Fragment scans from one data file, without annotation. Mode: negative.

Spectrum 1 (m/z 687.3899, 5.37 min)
pic 140.011 intensité 385
pic 651.410 intensité 999

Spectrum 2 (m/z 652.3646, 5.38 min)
pic 59.013 intensité 58
pic 155.042 intensité 58
pic 157.034 intensité 999
pic 224.966 intensité 58
pic 255.232 intensité 201
pic 279.219 intensité 135
pic 279.235 intensité 336
pic 372.338 intensité 58
pic 425.292 intensité 135
pic 474.213 intensité 58
pic 494.321 intensité 58
pic 504.284 intensité 135

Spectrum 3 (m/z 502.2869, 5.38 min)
pic 61.983 intensité 64
pic 242.072 intensité 21
pic 277.211 intensité 999
pic 281.234 intensité 43
pic 281.243 intensité 157
pic 305.235 intensité 64
pic 502.285 intensité 43

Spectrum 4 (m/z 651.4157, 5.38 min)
pic 157.036 intensité 36
pic 243.150 intensité 16
pic 327.242 intensité 36
pic 424.265 intensité 18
pic 424.286 intensité 91
pic 439.282 intensité 18
pic 651.414 intensité 999

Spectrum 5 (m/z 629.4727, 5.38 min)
pic 134.040 intensité 197
pic 140.006 intensité 999
pic 350.659 intensité 172
pic 362.215 intensité 197
pic 627.457 intensité 197

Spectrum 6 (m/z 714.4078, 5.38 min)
pic 61.985 intensité 999
pic 651.414 intensité 180
pic 714.412 intensité 95

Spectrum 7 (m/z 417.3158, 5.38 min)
pic 45.993 intensité 58
pic 61.988 intensité 999
pic 102.021 intensité 51
pic 161.077 intensité 51
pic 201.126 intensité 51
pic 253.078 intensité 51
pic 342.052 intensité 51
pic 417.320 intensité 419

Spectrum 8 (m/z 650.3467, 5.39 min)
pic 157.039 intensité 999
pic 478.318 intensité 46

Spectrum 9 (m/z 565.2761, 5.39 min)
pic 45.001 intensité 27
pic 61.987 intensité 223
pic 189.983 intensité 27
pic 255.004 intensité 27
pic 274.166 intensité 27
pic 279.223 intensité 155
pic 281.246 intensité 62
pic 282.249 intensité 62
pic 283.261 intensité 999
pic 301.187 intensité 27
pic 368.237 intensité 125
pic 480.297 intensité 489
pic 504.325 intensité 62
pic 565.281 intensité 438

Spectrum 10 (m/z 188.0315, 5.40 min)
pic 41.996 intensité 33
pic 61.987 intensité 33
pic 87.005 intensité 33
pic 127.003 intensité 29
pic 144.044 intensité 999

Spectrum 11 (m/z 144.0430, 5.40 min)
pic 61.984 intensité 245
pic 61.993 intensité 999
pic 99.921 intensité 214
pic 144.041 intensité 999

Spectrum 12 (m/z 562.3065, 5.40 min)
pic 63.993 intensité 74
pic 177.895 intensité 74
pic 196.038 intensité 347
pic 214.046 intensité 74
pic 255.233 intensité 347
pic 277.209 intensité 259
pic 277.220 intensité 999
pic 279.231 intensité 174
pic 281.246 intensité 174
pic 283.261 intensité 174
pic 283.268 intensité 432
pic 477.298 intensité 85
pic 480.316 intensité 347
pic 502.298 intensité 432

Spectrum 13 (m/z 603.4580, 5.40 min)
pic 85.002 intensité 172
pic 281.245 intensité 197
pic 302.215 intensité 402
pic 303.230 intensité 803
pic 304.230 intensité 598
pic 529.303 intensité 999

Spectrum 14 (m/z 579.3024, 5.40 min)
pic 59.012 intensité 25
pic 61.989 intensité 131
pic 242.087 intensité 25
pic 277.213 intensité 25
pic 278.223 intensité 70
pic 279.230 intensité 542
pic 280.237 intensité 999
pic 281.248 intensité 33
pic 431.234 intensité 25
pic 432.228 intensité 42
pic 478.303 intensité 25
pic 504.311 intensité 54
pic 505.317 intensité 651

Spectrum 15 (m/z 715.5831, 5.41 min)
pic 61.985 intensité 999
pic 140.003 intensité 35
pic 633.498 intensité 52
pic 652.406 intensité 179
pic 652.456 intensité 35
pic 713.336 intensité 35

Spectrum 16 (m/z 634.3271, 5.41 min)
pic 71.053 intensité 172
pic 141.014 intensité 999
pic 454.151 intensité 172
pic 617.444 intensité 172

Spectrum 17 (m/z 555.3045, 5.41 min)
pic 59.011 intensité 61
pic 61.987 intensité 340
pic 152.998 intensité 29
pic 242.070 intensité 23
pic 243.084 intensité 23
pic 253.214 intensité 105
pic 254.222 intensité 122
pic 255.225 intensité 703
pic 256.233 intensité 999
pic 408.216 intensité 149
pic 434.241 intensité 29
pic 480.291 intensité 53
pic 480.312 intensité 71
pic 481.306 intensité 672

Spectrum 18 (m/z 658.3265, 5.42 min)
pic 59.013 intensité 133
pic 78.957 intensité 222
pic 140.010 intensité 999
pic 141.013 intensité 981
pic 480.316 intensité 133

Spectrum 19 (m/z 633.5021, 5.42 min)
pic 140.006 intensité 38
pic 352.268 intensité 10
pic 633.494 intensité 999

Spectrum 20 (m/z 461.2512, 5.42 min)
pic 100.005 intensité 54
pic 122.977 intensité 187
pic 136.074 intensité 54
pic 197.027 intensité 54
pic 281.253 intensité 999
pic 326.975 intensité 54
pic 401.110 intensité 54

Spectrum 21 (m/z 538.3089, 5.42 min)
pic 45.000 intensité 80
pic 78.960 intensité 39
pic 214.054 intensité 35
pic 253.220 intensité 999
pic 269.248 intensité 35
pic 281.246 intensité 120
pic 315.159 intensité 39
pic 365.234 intensité 35
pic 464.324 intensité 80
pic 478.295 intensité 396

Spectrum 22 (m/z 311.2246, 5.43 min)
pic 59.009 intensité 94
pic 61.985 intensité 191
pic 183.006 intensité 94
pic 183.011 intensité 285
pic 197.023 intensité 191
pic 226.066 intensité 82
pic 249.216 intensité 999
pic 293.219 intensité 382

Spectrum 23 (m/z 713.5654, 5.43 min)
pic 78.963 intensité 6
pic 140.005 intensité 13
pic 255.210 intensité 6
pic 622.514 intensité 6
pic 631.469 intensité 13
pic 633.515 intensité 13
pic 650.400 intensité 6
pic 711.268 intensité 6
pic 713.560 intensité 999

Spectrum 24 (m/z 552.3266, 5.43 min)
pic 59.012 intensité 46
pic 242.076 intensité 35
pic 253.214 intensité 999
pic 478.288 intensité 378

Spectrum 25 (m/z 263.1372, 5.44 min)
pic 59.015 intensité 999
pic 87.006 intensité 245
pic 91.053 intensité 245
pic 93.017 intensité 214
pic 98.951 intensité 214
pic 115.080 intensité 245
pic 115.084 intensité 999
pic 145.048 intensité 214
pic 156.955 intensité 214
pic 221.012 intensité 214
pic 248.961 intensité 214

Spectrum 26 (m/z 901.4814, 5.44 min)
pic 298.100 intensité 16
pic 599.251 intensité 38
pic 815.367 intensité 38
pic 857.605 intensité 16
pic 879.494 intensité 76
pic 901.474 intensité 999

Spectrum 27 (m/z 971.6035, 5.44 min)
pic 281.253 intensité 48
pic 476.269 intensité 24
pic 478.295 intensité 999
pic 479.293 intensité 24
pic 879.503 intensité 36

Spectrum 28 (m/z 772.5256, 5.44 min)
pic 671.453 intensité 222
pic 685.460 intensité 32
pic 687.534 intensité 999
pic 710.501 intensité 47
pic 710.531 intensité 79

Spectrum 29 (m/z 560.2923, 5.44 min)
pic 61.985 intensité 110
pic 196.031 intensité 43
pic 281.245 intensité 999
pic 283.260 intensité 43
pic 478.291 intensité 449
pic 508.334 intensité 29

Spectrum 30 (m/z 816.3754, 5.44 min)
pic 281.247 intensité 74
pic 425.208 intensité 32
pic 478.295 intensité 999
pic 479.298 intensité 74
pic 729.553 intensité 110
pic 742.525 intensité 185

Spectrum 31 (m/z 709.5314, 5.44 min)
pic 184.046 intensité 428
pic 188.038 intensité 999
pic 480.150 intensité 428
pic 622.337 intensité 428
pic 643.248 intensité 489
pic 652.511 intensité 428
pic 683.502 intensité 489

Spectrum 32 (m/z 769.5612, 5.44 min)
pic 687.551 intensité 999
pic 707.500 intensité 37
pic 709.528 intensité 37
pic 751.479 intensité 37
pic 769.563 intensité 74

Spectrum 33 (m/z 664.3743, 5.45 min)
pic 59.013 intensité 197
pic 129.967 intensité 172
pic 141.019 intensité 999
pic 143.083 intensité 197
pic 218.995 intensité 172
pic 278.086 intensité 197
pic 376.894 intensité 172
pic 435.236 intensité 401
pic 447.298 intensité 172
pic 501.270 intensité 172
pic 506.334 intensité 197

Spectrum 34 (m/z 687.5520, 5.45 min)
pic 78.957 intensité 6
pic 140.008 intensité 13
pic 651.417 intensité 5
pic 687.545 intensité 999

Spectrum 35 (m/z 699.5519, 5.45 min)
pic 140.006 intensité 10
pic 279.225 intensité 10
pic 413.437 intensité 10
pic 441.086 intensité 9
pic 507.357 intensité 21
pic 699.542 intensité 999

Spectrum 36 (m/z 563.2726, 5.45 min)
pic 61.985 intensité 133
pic 236.022 intensité 28
pic 277.227 intensité 41
pic 281.248 intensité 999
pic 283.258 intensité 28
pic 284.261 intensité 41
pic 366.229 intensité 56
pic 478.301 intensité 530
pic 501.276 intensité 28
pic 563.265 intensité 235

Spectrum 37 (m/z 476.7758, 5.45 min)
pic 214.050 intensité 40
pic 279.230 intensité 615
pic 280.232 intensité 999
pic 281.250 intensité 20

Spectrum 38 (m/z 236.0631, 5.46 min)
pic 61.986 intensité 500
pic 71.050 intensité 214
pic 78.989 intensité 999
pic 85.026 intensité 214
pic 116.960 intensité 214
pic 146.017 intensité 245
pic 220.150 intensité 214

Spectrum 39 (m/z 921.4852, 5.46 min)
pic 452.268 intensité 999
pic 583.336 intensité 489

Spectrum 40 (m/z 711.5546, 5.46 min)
pic 651.402 intensité 329
pic 651.406 intensité 999
pic 673.527 intensité 671

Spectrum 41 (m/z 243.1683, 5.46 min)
pic 41.999 intensité 93
pic 59.013 intensité 999
pic 61.984 intensité 138
pic 68.994 intensité 138
pic 87.009 intensité 93
pic 111.047 intensité 45
pic 112.985 intensité 185
pic 123.045 intensité 40
pic 197.180 intensité 40

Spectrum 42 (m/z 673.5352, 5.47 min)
pic 78.953 intensité 670
pic 151.998 intensité 328
pic 352.242 intensité 287
pic 388.222 intensité 328
pic 480.309 intensité 999
pic 544.753 intensité 287
pic 662.529 intensité 328

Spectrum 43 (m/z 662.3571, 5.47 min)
pic 59.009 intensité 56
pic 141.012 intensité 999
pic 435.250 intensité 28
pic 506.317 intensité 42

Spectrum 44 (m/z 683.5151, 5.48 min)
pic 141.016 intensité 32
pic 283.269 intensité 32
pic 480.322 intensité 32
pic 673.780 intensité 32
pic 683.521 intensité 999

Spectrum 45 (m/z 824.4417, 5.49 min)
pic 411.229 intensité 428
pic 473.232 intensité 428
pic 556.197 intensité 428
pic 661.510 intensité 489
pic 695.473 intensité 489
pic 742.445 intensité 489
pic 742.453 intensité 999
pic 761.478 intensité 428

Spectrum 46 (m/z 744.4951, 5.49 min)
pic 140.015 intensité 24
pic 141.021 intensité 49
pic 278.221 intensité 21
pic 389.204 intensité 21
pic 463.281 intensité 21
pic 633.509 intensité 21
pic 643.445 intensité 49
pic 657.454 intensité 49
pic 659.517 intensité 418
pic 662.565 intensité 49
pic 672.475 intensité 24
pic 682.514 intensité 122
pic 744.493 intensité 999

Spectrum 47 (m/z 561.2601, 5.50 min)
pic 59.017 intensité 28
pic 61.988 intensité 208
pic 181.889 intensité 24
pic 196.041 intensité 57
pic 224.985 intensité 24
pic 236.020 intensité 57
pic 279.228 intensité 999
pic 281.241 intensité 262
pic 282.244 intensité 417
pic 351.981 intensité 24
pic 476.274 intensité 407
pic 479.292 intensité 141
pic 504.334 intensité 28
pic 561.252 intensité 216

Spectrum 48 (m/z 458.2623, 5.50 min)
pic 61.983 intensité 11
pic 78.957 intensité 186
pic 140.010 intensité 320
pic 151.146 intensité 11
pic 196.035 intensité 520
pic 261.227 intensité 23
pic 397.188 intensité 11
pic 397.208 intensité 45
pic 458.260 intensité 999

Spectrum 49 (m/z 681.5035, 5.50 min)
pic 61.983 intensité 107
pic 162.037 intensité 107
pic 281.240 intensité 94
pic 499.304 intensité 94
pic 506.313 intensité 107
pic 637.330 intensité 107
pic 657.496 intensité 999
pic 681.494 intensité 717

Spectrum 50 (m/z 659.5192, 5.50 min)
pic 78.954 intensité 6
pic 140.010 intensité 18
pic 659.514 intensité 999

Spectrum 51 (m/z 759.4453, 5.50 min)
pic 120.963 intensité 49
pic 253.205 intensité 49
pic 277.208 intensité 114
pic 279.227 intensité 114
pic 303.222 intensité 56
pic 389.214 intensité 56
pic 413.203 intensité 49
pic 417.237 intensité 114
pic 581.293 intensité 56
pic 671.434 intensité 56
pic 672.452 intensité 999
pic 697.453 intensité 170
pic 741.405 intensité 56
pic 757.093 intensité 114

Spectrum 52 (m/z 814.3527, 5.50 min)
pic 279.231 intensité 99
pic 476.278 intensité 999
pic 693.463 intensité 74
pic 727.525 intensité 99
pic 740.544 intensité 49
pic 780.442 intensité 24
pic 780.482 intensité 123

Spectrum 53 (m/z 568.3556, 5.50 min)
pic 59.013 intensité 38
pic 224.083 intensité 25
pic 242.081 intensité 25
pic 269.245 intensité 885
pic 281.246 intensité 25
pic 283.254 intensité 51
pic 492.765 intensité 25
pic 494.315 intensité 999
pic 507.329 intensité 51
pic 508.340 intensité 139

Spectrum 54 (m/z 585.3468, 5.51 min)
pic 61.987 intensité 999
pic 180.017 intensité 42
pic 281.010 intensité 85
pic 283.263 intensité 105
pic 284.265 intensité 63
pic 366.240 intensité 42
pic 437.246 intensité 42
pic 437.258 intensité 63
pic 438.265 intensité 332
pic 464.272 intensité 63
pic 464.293 intensité 42
pic 500.272 intensité 42
pic 508.328 intensité 85
pic 511.347 intensité 185

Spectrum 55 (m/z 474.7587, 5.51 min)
pic 152.994 intensité 21
pic 214.048 intensité 21
pic 277.211 intensité 499
pic 278.218 intensité 999
pic 279.228 intensité 64
pic 282.258 intensité 21

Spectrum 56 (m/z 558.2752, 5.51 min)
pic 61.987 intensité 86
pic 196.038 intensité 23
pic 256.231 intensité 23
pic 279.230 intensité 999
pic 411.241 intensité 23
pic 476.278 intensité 349
pic 484.328 intensité 23

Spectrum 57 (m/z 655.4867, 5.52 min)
pic 137.982 intensité 55
pic 267.227 intensité 27
pic 477.279 intensité 55
pic 655.480 intensité 999

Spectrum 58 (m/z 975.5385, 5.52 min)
pic 452.277 intensité 103
pic 453.280 intensité 154
pic 476.284 intensité 601
pic 477.289 intensité 103
pic 480.313 intensité 337
pic 869.520 intensité 44
pic 877.481 intensité 257
pic 975.546 intensité 999

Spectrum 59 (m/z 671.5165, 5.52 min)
pic 255.239 intensité 149
pic 478.270 intensité 149
pic 660.512 intensité 999

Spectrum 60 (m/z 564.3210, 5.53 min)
pic 224.074 intensité 33
pic 279.231 intensité 999
pic 504.314 intensité 911
